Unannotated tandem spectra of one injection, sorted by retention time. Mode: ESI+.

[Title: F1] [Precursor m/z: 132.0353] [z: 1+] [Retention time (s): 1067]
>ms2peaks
(88.0048,100)
(89.0025,60)
(78.9995,23)
(111.0207,18)
(112.0183,17)
(98.0077,15)
(97.0099,14)
(115.9644,14)
(79.9973,14)
(117.9598,9)
//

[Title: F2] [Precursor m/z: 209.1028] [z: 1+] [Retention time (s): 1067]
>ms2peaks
(192.0687,100)
(173.0742,54)
(72.0450,51)
(191.0847,28)
(120.0478,27)
(138.0581,21)
(181.1004,7)
(96.9957,7)
(164.0737,7)
(146.0633,5)
//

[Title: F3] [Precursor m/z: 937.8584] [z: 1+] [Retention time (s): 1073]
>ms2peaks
(937.8619,100)
(229.0015,75)
(214.9859,38)
(213.0065,28)
(197.0117,20)
(194.9961,14)
(198.9908,12)
(210.9909,12)
(180.9804,9)
(196.9751,8)
//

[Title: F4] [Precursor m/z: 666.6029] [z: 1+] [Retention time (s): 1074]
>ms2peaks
(171.0140,100)
(153.0036,47)
(643.5878,37)
(391.3058,36)
(137.0086,23)
(155.0192,22)
(194.0303,10)
(414.3210,6)
(121.0137,5)
(178.0352,5)
//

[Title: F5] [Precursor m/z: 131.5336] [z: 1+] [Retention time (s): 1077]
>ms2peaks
(88.0048,100)
(78.9995,22)
(115.9642,14)
(97.0099,12)
(111.0205,11)
(116.9723,5)
(100.0143,4)
(118.0893,4)
(69.9944,4)
(56.0780,4)
//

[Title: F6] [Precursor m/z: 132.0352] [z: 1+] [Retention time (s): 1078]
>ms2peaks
(88.0048,100)
(89.0025,88)
(111.0206,27)
(97.0101,20)
(78.9996,18)
(112.0183,17)
(115.9643,14)
(100.0144,12)
(117.9597,12)
(79.9973,12)
//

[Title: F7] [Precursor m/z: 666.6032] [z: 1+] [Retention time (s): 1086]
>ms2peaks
(171.0139,100)
(153.0035,46)
(643.5872,33)
(391.3059,29)
(155.0191,22)
(137.0085,22)
(194.0300,10)
(121.0139,7)
(414.3222,5)
(178.0351,5)
//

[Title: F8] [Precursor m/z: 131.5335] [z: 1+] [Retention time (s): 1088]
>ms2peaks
(88.0048,100)
(78.9995,28)
(115.9643,13)
(97.0100,7)
(111.0206,5)
//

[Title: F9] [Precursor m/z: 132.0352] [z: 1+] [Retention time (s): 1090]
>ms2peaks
(88.0048,100)
(89.0025,54)
(111.0204,18)
(78.9996,15)
(98.0075,14)
(112.0185,13)
(97.0099,13)
(79.9973,12)
(117.9599,12)
(115.9644,11)
//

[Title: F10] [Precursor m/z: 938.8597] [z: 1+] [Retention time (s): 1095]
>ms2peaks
(938.8642,100)
(229.0015,52)
(214.9857,26)
(213.0065,22)
(197.0114,17)
(230.0009,14)
(198.9910,11)
(210.9907,10)
(194.9961,9)
(196.9751,6)
//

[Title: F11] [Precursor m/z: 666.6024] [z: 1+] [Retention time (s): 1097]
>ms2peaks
(171.0140,100)
(153.0034,44)
(643.5873,37)
(391.3057,35)
(137.0085,23)
(155.0191,23)
(194.0300,11)
(121.0138,6)
(414.3221,5)
(178.0349,4)
//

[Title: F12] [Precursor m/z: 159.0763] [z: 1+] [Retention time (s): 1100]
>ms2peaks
(71.0610,100)
(113.0712,35)
(118.0403,25)
(132.0558,15)
(72.0451,9)
(87.0558,9)
(66.0345,8)
(88.0592,7)
(117.9598,7)
(72.0815,5)
//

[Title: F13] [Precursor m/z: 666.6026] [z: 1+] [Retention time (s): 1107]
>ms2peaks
(171.0139,100)
(153.0035,43)
(643.5874,36)
(391.3058,30)
(155.0191,23)
(137.0086,19)
(194.0301,8)
(121.0139,6)
(414.3208,5)
(178.0349,4)
//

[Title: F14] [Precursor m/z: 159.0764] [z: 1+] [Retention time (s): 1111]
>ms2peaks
(71.0610,100)
(113.0713,46)
(132.0558,20)
(118.0403,20)
(66.0345,9)
(72.0450,8)
(87.0558,6)
(91.0294,5)
(136.0505,4)
(88.0592,4)
//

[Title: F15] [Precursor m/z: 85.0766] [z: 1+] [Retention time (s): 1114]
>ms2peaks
(85.0767,100)
(68.0501,18)
(58.0659,7)
(70.9548,3)
//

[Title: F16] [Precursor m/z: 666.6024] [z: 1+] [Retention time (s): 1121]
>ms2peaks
(171.0140,100)
(153.0035,45)
(643.5876,38)
(391.3059,32)
(155.0191,22)
(137.0086,19)
(194.0300,9)
(121.0138,6)
(414.3218,6)
(178.0353,4)
//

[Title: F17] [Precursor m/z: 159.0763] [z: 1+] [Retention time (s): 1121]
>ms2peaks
(71.0611,100)
(113.0714,35)
(118.0403,18)
(132.0558,14)
(66.0345,9)
(72.0450,7)
(136.0506,5)
(88.0592,5)
(87.0557,4)
(105.0452,4)
//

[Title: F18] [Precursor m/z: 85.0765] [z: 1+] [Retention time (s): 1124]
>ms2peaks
(85.0766,100)
(68.0501,15)
(58.0658,7)
(64.9548,2)
//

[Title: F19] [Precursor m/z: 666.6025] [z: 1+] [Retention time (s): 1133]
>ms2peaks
(171.0140,100)
(153.0036,47)
(391.3060,30)
(643.5875,30)
(155.0192,23)
(137.0086,20)
(194.0301,9)
(414.3214,6)
(121.0139,6)
(178.0352,4)
//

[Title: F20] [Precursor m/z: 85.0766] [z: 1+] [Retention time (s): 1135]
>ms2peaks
(85.0767,100)
(68.0502,17)
(58.0659,8)
(65.0769,2)
//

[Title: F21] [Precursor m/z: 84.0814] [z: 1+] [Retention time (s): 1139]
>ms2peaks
(57.0536,100)
(56.0502,67)
(67.0298,2)
//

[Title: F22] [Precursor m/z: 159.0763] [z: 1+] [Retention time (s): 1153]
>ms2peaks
(71.0610,100)
(113.0713,41)
(118.0403,28)
(132.0558,14)
(66.0346,10)
(72.0450,5)
(136.0506,4)
(91.0296,4)
(105.0451,4)
(77.0140,3)
//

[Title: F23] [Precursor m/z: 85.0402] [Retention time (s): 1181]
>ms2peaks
(85.0402,100)
(68.0501,39)
(58.0658,27)
(51.9133,4)
(57.0534,3)
//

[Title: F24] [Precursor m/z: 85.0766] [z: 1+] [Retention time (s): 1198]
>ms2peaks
(85.0766,100)
(68.0501,16)
(58.0659,13)
(70.0717,2)
(61.0122,2)
//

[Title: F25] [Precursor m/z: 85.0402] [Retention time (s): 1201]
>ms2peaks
(85.0402,100)
(68.0501,45)
(58.0659,36)
(56.0502,8)
//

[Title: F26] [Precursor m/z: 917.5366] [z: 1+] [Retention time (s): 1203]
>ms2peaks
(639.2447,100)
(517.2237,56)
(552.2368,54)
(899.5314,35)
(621.2340,35)
(579.2238,30)
(551.2292,30)
(535.2344,21)
(561.2134,17)
(595.2551,16)
//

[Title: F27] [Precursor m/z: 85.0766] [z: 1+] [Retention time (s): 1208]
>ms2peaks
(85.0767,100)
(68.0502,16)
(58.0659,13)
(56.0502,3)
(80.8883,2)
//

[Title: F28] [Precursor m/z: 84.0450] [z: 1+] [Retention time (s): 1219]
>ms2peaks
(84.0450,100)
(57.0535,49)
(56.0502,35)
(67.0298,1)
//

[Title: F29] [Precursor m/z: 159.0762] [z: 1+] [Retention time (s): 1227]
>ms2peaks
(71.0611,100)
(113.0713,31)
(118.0403,30)
(132.0558,17)
(66.0345,17)
(72.0450,8)
(136.0508,7)
(91.0296,5)
(77.0140,4)
(105.0450,4)
//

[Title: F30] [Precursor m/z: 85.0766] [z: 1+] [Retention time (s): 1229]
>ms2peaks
(85.0766,100)
(58.0658,17)
(68.0501,15)
(52.9195,2)
//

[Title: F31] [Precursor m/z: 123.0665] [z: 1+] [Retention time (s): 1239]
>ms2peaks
(123.0669,100)
(82.0532,98)
(81.0453,27)
(96.0560,10)
(96.0642,8)
(95.0609,7)
(54.0345,7)
(68.0501,6)
(80.0501,5)
(96.0815,4)
//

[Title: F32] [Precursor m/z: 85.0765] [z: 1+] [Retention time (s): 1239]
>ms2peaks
(85.0766,100)
(68.0502,19)
(58.0658,17)
(80.9887,1)
(62.0058,1)
//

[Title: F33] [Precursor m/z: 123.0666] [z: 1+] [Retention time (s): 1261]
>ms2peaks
(82.0531,100)
(123.0668,81)
(81.0453,22)
(96.0561,8)
(96.0642,6)
(54.0345,6)
(95.0607,5)
(96.0811,5)
(80.0499,4)
(68.0501,4)
//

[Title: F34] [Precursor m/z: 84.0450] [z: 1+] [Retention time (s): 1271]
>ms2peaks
(84.0450,100)
(57.0536,45)
(56.0502,35)
//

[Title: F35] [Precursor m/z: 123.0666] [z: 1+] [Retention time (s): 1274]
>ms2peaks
(82.0531,100)
(123.0669,78)
(81.0453,21)
(96.0560,9)
(54.0345,7)
(95.0607,7)
(96.0642,5)
(68.0500,4)
(106.0656,3)
(96.0812,3)
//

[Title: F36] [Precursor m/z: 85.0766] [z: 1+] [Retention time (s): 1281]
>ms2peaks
(85.0766,100)
(68.0502,20)
(58.0658,18)
(81.0926,2)
//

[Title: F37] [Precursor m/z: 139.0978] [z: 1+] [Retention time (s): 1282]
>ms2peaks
(139.0979,100)
(122.0716,32)
(97.0765,21)
(107.0608,14)
(98.0717,12)
(56.0502,9)
(122.0793,7)
(113.9641,7)
(112.0872,7)
(96.0812,6)
//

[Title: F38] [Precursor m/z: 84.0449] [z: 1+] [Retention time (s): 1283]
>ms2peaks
(84.0450,100)
(57.0536,58)
(56.0502,36)
(67.0297,2)
//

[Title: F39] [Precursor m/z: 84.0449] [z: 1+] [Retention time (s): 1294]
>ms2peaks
(84.0450,100)
(57.0536,53)
(56.0502,36)
(67.0298,1)
//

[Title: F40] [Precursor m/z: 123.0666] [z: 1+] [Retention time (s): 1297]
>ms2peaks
(82.0532,100)
(123.0669,79)
(81.0453,17)
(96.0560,10)
(95.0609,8)
(96.0642,6)
(54.0345,6)
(68.0501,5)
(96.0811,4)
(106.0655,4)
//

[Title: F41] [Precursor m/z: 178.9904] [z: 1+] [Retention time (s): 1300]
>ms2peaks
(137.0823,100)
(95.0609,15)
(120.0559,4)
(138.1027,4)
(161.0823,4)
(155.9748,3)
(97.0402,3)
(138.0663,3)
(162.1027,3)
(136.0869,3)
//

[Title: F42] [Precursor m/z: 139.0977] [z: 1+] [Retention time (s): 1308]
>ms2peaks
(139.0980,100)
(122.0716,35)
(97.0766,20)
(107.0608,16)
(113.9641,8)
(97.0640,8)
(98.0718,8)
(81.0454,7)
(56.0503,6)
(95.0607,6)
//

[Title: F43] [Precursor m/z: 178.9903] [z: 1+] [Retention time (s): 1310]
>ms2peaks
(137.0822,100)
(95.0609,15)
(155.9748,5)
(97.0401,4)
(161.0822,4)
(120.0559,4)
(138.0664,3)
(110.0716,3)
(122.0713,3)
(138.1026,3)
//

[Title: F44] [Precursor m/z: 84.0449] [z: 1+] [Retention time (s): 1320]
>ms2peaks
(84.0450,100)
(57.0535,44)
(56.0502,33)
(67.0298,1)
//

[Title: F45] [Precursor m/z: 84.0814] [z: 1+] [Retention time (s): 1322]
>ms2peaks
(57.0536,100)
(56.0502,77)
(67.0298,3)
//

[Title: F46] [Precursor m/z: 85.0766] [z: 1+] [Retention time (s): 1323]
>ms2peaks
(85.0766,100)
(68.0502,19)
(58.0659,15)
(77.9624,2)
(55.9372,2)
//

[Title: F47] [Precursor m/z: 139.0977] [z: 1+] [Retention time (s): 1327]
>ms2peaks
(139.0979,100)
(122.0715,39)
(97.0765,21)
(107.0608,13)
(98.0716,12)
(96.0812,10)
(112.0874,9)
(56.0501,8)
(113.9640,8)
(122.0965,8)
//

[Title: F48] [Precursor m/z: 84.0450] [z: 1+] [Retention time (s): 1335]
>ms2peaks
(84.0450,100)
(57.0536,47)
(56.0502,36)
(67.0298,1)
//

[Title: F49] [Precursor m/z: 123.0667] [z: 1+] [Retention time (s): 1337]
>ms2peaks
(82.0532,100)
(123.0668,57)
(81.0453,12)
(96.0562,7)
(96.0642,6)
(54.0346,5)
(95.0609,4)
(106.0653,3)
(68.0500,2)
(98.0672,2)
//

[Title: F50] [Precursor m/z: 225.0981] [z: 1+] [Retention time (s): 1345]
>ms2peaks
(179.0928,100)
(183.0878,83)
(155.0929,57)
(165.0771,50)
(137.0823,48)
(197.1032,47)
(113.0826,38)
(141.0771,27)
(184.0618,22)
(136.0871,19)
//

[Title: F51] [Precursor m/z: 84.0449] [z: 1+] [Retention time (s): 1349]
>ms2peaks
(84.0450,100)
(57.0535,45)
(56.0502,33)
(67.0298,1)
(67.0550,1)
//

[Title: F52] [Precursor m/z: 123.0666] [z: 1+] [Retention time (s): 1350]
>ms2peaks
(82.0532,100)
(123.0669,62)
(81.0453,16)
(96.0562,5)
(54.0346,5)
(96.0643,3)
(95.0610,3)
(55.0298,3)
(96.0813,3)
(108.0563,2)
//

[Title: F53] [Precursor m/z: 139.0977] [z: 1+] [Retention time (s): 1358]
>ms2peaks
(139.0978,100)
(122.0716,33)
(97.0766,23)
(107.0608,21)
(98.0717,13)
(56.0502,10)
(81.0453,9)
(113.9641,8)
(97.0639,7)
(112.0873,7)
//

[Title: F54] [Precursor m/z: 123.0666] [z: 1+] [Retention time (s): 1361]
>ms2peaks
(82.0532,100)
(123.0668,54)
(81.0454,12)
(96.0562,7)
(54.0345,4)
(95.0608,4)
(106.0652,2)
(68.0502,2)
(96.0642,2)
//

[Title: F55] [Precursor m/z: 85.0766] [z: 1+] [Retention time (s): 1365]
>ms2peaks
(85.0767,100)
(58.0658,18)
(68.0502,16)
(56.0502,2)
//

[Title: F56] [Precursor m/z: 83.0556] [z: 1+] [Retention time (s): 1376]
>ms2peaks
(57.0536,100)
(56.0502,72)
(67.0297,3)
//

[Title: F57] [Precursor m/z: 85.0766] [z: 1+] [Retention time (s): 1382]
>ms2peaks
(85.0767,100)
(68.0501,17)
(58.0659,16)
(53.0705,2)
//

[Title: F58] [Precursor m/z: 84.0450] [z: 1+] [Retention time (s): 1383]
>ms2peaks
(84.0451,100)
(57.0536,46)
(56.0502,37)
//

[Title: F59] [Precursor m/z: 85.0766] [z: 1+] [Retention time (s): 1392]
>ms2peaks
(85.0766,100)
(68.0501,20)
(58.0658,15)
//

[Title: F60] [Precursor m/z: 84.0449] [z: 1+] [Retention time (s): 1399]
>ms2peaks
(84.0450,100)
(57.0536,41)
(56.0502,32)
(67.0298,1)
//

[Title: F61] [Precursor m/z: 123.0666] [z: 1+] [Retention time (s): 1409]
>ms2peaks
(82.0532,100)
(123.0669,51)
(81.0454,11)
(96.0562,5)
(95.0610,5)
(54.0345,4)
(96.0643,4)
(55.0298,3)
(80.0502,3)
(83.0564,2)
//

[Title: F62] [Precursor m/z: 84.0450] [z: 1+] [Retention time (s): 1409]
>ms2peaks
(84.0450,100)
(57.0536,54)
(56.0502,39)
(67.0298,1)
//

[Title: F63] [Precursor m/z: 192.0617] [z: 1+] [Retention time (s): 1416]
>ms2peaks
(128.0195,100)
(110.0092,47)
(151.0355,19)
(82.0144,9)
(146.0300,8)
(100.0249,6)
(68.9828,4)
(86.9932,4)
//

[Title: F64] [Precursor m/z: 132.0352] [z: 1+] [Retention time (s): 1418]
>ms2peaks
(88.0049,100)
(89.0026,91)
(78.9996,42)
(79.9973,33)
(115.9644,24)
(117.9598,17)
(122.0195,11)
(79.0185,11)
(111.0207,8)
(97.0101,8)
//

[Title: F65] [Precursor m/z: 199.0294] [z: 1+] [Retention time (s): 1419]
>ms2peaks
(158.0030,100)
(106.9924,87)
(125.0028,39)
(176.0135,17)
(130.0081,6)
(116.9766,6)
(78.9977,5)
(97.0082,2)
(148.0185,2)
//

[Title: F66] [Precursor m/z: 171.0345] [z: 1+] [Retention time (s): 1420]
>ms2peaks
(130.0082,100)
(148.0187,71)
(97.0082,27)
(120.0239,23)
(78.9977,22)
(118.9843,19)
(109.9791,9)
(102.0135,8)
(171.0346,8)
(127.9894,6)
//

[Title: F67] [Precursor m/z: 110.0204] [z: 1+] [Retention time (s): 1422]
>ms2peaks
(77.9994,100)
(87.0046,58)
(68.9942,3)
(72.9377,2)
//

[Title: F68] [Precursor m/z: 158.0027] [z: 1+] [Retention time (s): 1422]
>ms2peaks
(125.0028,100)
(106.9924,76)
(97.0081,19)
(78.9977,12)
(130.0082,10)
(148.0187,10)
(158.0030,6)
(112.1124,2)
(120.0238,2)
//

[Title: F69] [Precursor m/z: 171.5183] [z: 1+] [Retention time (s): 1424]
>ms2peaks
(148.9772,100)
(130.9667,94)
(130.0082,92)
(148.0186,70)
(97.0081,31)
(89.9404,31)
(120.0239,27)
(78.9977,24)
(118.9842,22)
(107.9508,13)
//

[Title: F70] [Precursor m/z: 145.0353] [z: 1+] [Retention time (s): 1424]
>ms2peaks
(122.0196,100)
(104.0092,15)
(121.9666,12)
(145.0354,5)
(103.9560,3)
//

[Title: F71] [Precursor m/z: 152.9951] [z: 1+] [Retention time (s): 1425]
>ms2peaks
(89.0025,100)
(112.0183,58)
(79.9973,24)
(111.9687,23)
(130.0171,20)
(100.0144,14)
(88.0048,14)
(98.0077,13)
(117.9599,13)
(70.9425,9)
//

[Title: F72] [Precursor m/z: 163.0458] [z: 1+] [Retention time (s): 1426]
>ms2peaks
(140.0298,100)
(163.0458,88)
(122.0195,15)
(150.0143,8)
(148.9771,6)
(130.9666,5)
(138.0342,4)
(145.0353,3)
(132.0036,2)
//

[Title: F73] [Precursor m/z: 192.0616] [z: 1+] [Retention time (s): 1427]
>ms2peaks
(128.0195,100)
(110.0091,36)
(151.0356,16)
(146.0299,10)
(100.0248,9)
(82.0144,7)
(118.9842,7)
(123.9645,5)
(113.9642,4)
(68.9828,4)
//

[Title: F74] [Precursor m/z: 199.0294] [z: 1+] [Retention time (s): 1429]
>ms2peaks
(158.0030,100)
(106.9924,85)
(125.0028,43)
(176.0135,18)
(78.9976,6)
(130.0081,4)
(116.9764,4)
(97.0081,3)
(74.0971,3)
//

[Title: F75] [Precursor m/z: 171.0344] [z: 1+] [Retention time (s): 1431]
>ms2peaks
(130.0082,100)
(148.0186,65)
(97.0081,27)
(78.9977,23)
(120.0239,21)
(102.0135,10)
(118.9843,7)
(89.0714,5)
(72.0451,3)
(171.0345,3)
//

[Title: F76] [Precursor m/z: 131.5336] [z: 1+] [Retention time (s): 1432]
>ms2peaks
(122.0195,100)
(88.0048,97)
(99.0037,32)
(104.0091,18)
(78.9996,15)
(80.9933,15)
(79.0184,15)
(97.0099,11)
(115.9643,11)
(111.0207,7)
//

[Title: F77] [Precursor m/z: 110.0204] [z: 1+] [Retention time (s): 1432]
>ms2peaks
(77.9994,100)
(87.0046,75)
(68.9941,3)
(72.9378,3)
//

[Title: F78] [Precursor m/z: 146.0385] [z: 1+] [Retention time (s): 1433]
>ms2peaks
(122.0195,100)
(123.0229,84)
(123.0168,14)
(104.0090,9)
(146.0388,8)
(67.0154,7)
(57.9055,6)
//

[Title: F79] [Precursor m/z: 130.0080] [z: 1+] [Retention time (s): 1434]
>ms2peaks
(97.0081,100)
(120.0239,39)
(78.9977,38)
(130.0081,11)
(102.0135,7)
(85.0074,6)
(87.0046,4)
(82.0532,4)
(60.9872,4)
(106.9924,4)
//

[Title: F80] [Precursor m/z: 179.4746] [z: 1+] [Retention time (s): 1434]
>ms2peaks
(128.9510,100)
(146.9614,32)
(169.9773,22)
(56.9655,13)
(55.9351,12)
(114.9718,12)
(88.9690,12)
(155.9748,10)
(97.9918,10)
(113.9640,9)
//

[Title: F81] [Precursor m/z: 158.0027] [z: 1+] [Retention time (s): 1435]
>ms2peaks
(125.0028,100)
(106.9924,74)
(97.0081,17)
(78.9977,12)
(148.0185,8)
(130.0083,6)
(158.0030,5)
//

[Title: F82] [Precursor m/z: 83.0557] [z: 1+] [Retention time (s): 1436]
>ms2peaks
(56.0502,100)
(57.0536,27)
(67.0550,13)
(68.9142,5)
//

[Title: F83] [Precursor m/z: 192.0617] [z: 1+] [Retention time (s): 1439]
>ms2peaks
(128.0195,100)
(110.0091,31)
(146.0299,13)
(151.0354,12)
(168.9401,12)
(113.9640,7)
(82.0144,6)
(123.9646,6)
(100.0248,5)
(148.9774,5)
//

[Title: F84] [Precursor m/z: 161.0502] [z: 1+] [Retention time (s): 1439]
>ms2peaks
(138.0342,100)
(161.0503,35)
(120.0238,16)
(119.9574,6)
(128.9510,4)
(102.0135,3)
//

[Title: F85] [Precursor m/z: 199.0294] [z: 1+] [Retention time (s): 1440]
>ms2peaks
(158.0030,100)
(106.9924,87)
(125.0028,54)
(176.0135,23)
(74.0971,6)
(78.9977,5)
(130.0081,4)
(97.0081,3)
(116.9764,3)
(126.9559,3)
//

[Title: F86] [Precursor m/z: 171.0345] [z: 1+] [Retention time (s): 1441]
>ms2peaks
(130.0081,100)
(148.0186,79)
(97.0081,32)
(78.9977,24)
(120.0239,23)
(89.0715,9)
(102.0134,9)
(118.9842,7)
(88.9531,4)
(72.0450,4)
//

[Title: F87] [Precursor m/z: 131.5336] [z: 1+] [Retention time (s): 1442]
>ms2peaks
(88.0048,100)
(122.0195,98)
(99.0038,33)
(88.0237,20)
(78.9996,14)
(104.0091,13)
(79.0184,12)
(115.9645,11)
(97.0098,10)
(80.9933,10)
//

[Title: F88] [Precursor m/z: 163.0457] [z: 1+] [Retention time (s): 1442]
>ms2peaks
(140.0299,100)
(163.0458,79)
(122.0195,15)
(150.0144,6)
(138.0343,4)
(130.9666,4)
(148.9772,4)
(132.0036,3)
(104.0090,3)
(145.0353,2)
//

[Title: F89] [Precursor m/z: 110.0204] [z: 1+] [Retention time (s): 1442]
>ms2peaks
(77.9994,100)
(87.0046,65)
(72.9378,3)
(68.9941,2)
//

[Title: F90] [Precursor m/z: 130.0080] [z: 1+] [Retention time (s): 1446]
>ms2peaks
(97.0081,100)
(120.0238,40)
(78.9977,38)
(130.0081,9)
(102.0133,8)
(85.0074,4)
(60.9872,4)
(125.0027,3)
(82.0532,3)
(106.9925,3)
//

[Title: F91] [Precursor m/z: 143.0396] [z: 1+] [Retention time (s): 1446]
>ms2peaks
(120.0239,100)
(102.0135,19)
(138.0342,8)
(78.9975,7)
(130.9668,7)
(97.0079,6)
(122.0192,4)
(60.9872,4)
(101.0713,4)
(143.0396,3)
//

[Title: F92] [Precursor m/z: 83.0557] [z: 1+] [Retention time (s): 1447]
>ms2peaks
(56.0502,100)
(67.0549,25)
(57.0535,18)
(75.1879,10)
(60.2337,9)
(54.1619,9)
(50.4639,8)
(68.3450,8)
//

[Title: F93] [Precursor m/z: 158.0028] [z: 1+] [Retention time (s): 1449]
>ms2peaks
(125.0028,100)
(106.9924,74)
(97.0081,16)
(78.9976,12)
(158.0030,6)
(148.0185,5)
(130.0082,4)
(63.0028,2)
(116.9763,2)
//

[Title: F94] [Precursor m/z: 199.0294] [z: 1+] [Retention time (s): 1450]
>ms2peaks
(158.0030,100)
(106.9924,88)
(125.0029,78)
(176.0136,37)
(74.0971,11)
(97.0081,6)
(78.9977,5)
(130.0083,5)
(126.9558,4)
(148.0186,4)
//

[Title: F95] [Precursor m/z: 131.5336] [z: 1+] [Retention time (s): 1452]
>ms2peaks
(122.0195,100)
(88.0049,93)
(99.0038,32)
(88.0237,21)
(104.0091,12)
(79.0185,12)
(97.0102,10)
(80.9934,9)
(78.9998,8)
(115.9646,8)
//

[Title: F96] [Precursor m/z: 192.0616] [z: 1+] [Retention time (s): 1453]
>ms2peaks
(128.0196,100)
(110.0091,33)
(168.9402,25)
(113.9641,12)
(146.0301,12)
(151.0352,10)
(166.9874,8)
(109.9035,8)
(82.0145,7)
(169.0350,7)
//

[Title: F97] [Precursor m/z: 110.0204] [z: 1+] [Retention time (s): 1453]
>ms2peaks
(77.9994,100)
(87.0047,75)
(72.9378,4)
(68.9941,3)
//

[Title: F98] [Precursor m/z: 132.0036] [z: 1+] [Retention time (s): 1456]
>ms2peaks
(122.0196,100)
(99.0038,45)
(88.0049,29)
(89.0025,19)
(104.0092,14)
(80.9933,10)
(88.0237,9)
(78.9995,5)
(132.0038,5)
(79.0185,4)
//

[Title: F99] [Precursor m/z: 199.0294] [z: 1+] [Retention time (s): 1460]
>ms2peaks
(158.0030,100)
(125.0028,81)
(106.9924,78)
(176.0135,38)
(74.0971,14)
(126.9558,5)
(116.9765,5)
(78.9976,5)
(100.0761,5)
(97.0082,4)
//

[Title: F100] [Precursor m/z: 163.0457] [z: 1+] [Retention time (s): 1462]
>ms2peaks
(140.0299,100)
(163.0459,75)
(122.0195,14)
(89.0603,5)
(132.0812,4)
(138.0341,4)
(150.0146,3)
(139.9814,3)
(130.9667,3)
(148.9774,3)
//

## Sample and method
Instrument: Q Exactive
Method: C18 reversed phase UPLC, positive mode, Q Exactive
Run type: blank
Title: Massive Cotton pos gutcontent faeces
MassIVE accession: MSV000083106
